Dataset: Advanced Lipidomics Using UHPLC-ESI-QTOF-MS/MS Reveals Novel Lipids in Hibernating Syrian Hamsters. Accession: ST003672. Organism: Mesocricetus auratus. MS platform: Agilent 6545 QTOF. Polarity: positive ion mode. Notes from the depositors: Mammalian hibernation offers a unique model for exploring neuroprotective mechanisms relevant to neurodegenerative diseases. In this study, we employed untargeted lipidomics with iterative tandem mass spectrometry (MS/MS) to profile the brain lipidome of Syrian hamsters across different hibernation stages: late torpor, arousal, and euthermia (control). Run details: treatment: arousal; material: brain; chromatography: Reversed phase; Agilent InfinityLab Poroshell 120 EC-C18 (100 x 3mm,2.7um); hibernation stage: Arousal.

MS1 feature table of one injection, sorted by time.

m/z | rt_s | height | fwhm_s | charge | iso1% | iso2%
345.232 | 1067 | 6.7e2 | 130 | - | - | -
465.387 | 1067 | 6.2e2 | 5 | - | - | -
150.127 | 1067 | 5.9e2 | 14 | - | - | -
270.315 | 1067 | 5.1e2 | 16 | - | - | -
637.624 | 1067 | 5.0e2 | 13 | - | - | -
911.011 | 1067 | 4.7e2 | 10 | - | - | -
273.183 | 1067 | 4.7e2 | 19 | - | - | -
921.861 | 1068 | 4.7e2 | 19 | - | - | -
726.996 | 1068 | 4.6e2 | 34 | - | - | -
433.284 | 1069 | 8.3e2 | 348 | - | - | -
120.984 | 1069 | 5.4e2 | 151 | - | - | -
436.266 | 1069 | 5.1e2 | 6 | - | - | -
379.280 | 1069 | 5.1e2 | 15 | - | - | -
699.595 | 1069 | 4.6e2 | 15 | - | - | -
346.309 | 1070 | 4.9e2 | 19 | - | - | -
464.429 | 1070 | 4.7e2 | 11 | - | - | -
167.964 | 1071 | 6.8e2 | 105 | - | - | -
696.437 | 1071 | 6.0e2 | 21 | - | - | -
444.309 | 1071 | 5.3e2 | 8 | - | - | -
349.020 | 1071 | 5.2e2 | 91 | - | - | -
838.768 | 1071 | 5.2e2 | 10 | - | - | -
606.458 | 1071 | 5.2e2 | 8 | - | - | -
321.227 | 1071 | 5.0e2 | 7 | - | - | -
528.410 | 1071 | 4.8e2 | 15 | - | - | -
224.212 | 1071 | 4.8e2 | 5 | - | - | -
680.479 | 1071 | 4.7e2 | 6 | - | - | -
392.354 | 1071 | 4.7e2 | 8 | - | - | -
956.941 | 1071 | 4.7e2 | 14 | - | - | -
787.018 | 1071 | 4.7e2 | 7 | - | - | -
624.620 | 1072 | 5.4e2 | 57 | - | - | -
286.960 | 1072 | 5.0e2 | 19 | - | - | -
383.027 | 1072 | 4.9e2 | 18 | - | - | -
284.179 | 1072 | 4.6e2 | 9 | - | - | -
457.410 | 1073 | 5.6e2 | 13 | - | - | -
651.648 | 1073 | 5.2e2 | 17 | - | - | -
227.218 | 1073 | 5.0e2 | 5 | - | - | -
977.921 | 1074 | 1.5e3 | 11 | 1 | 75 | 40
936.893 | 1074 | 7.4e2 | 24 | - | - | -
338.255 | 1074 | 6.7e2 | 71 | - | - | -
300.289 | 1074 | 6.1e2 | 59 | - | - | -
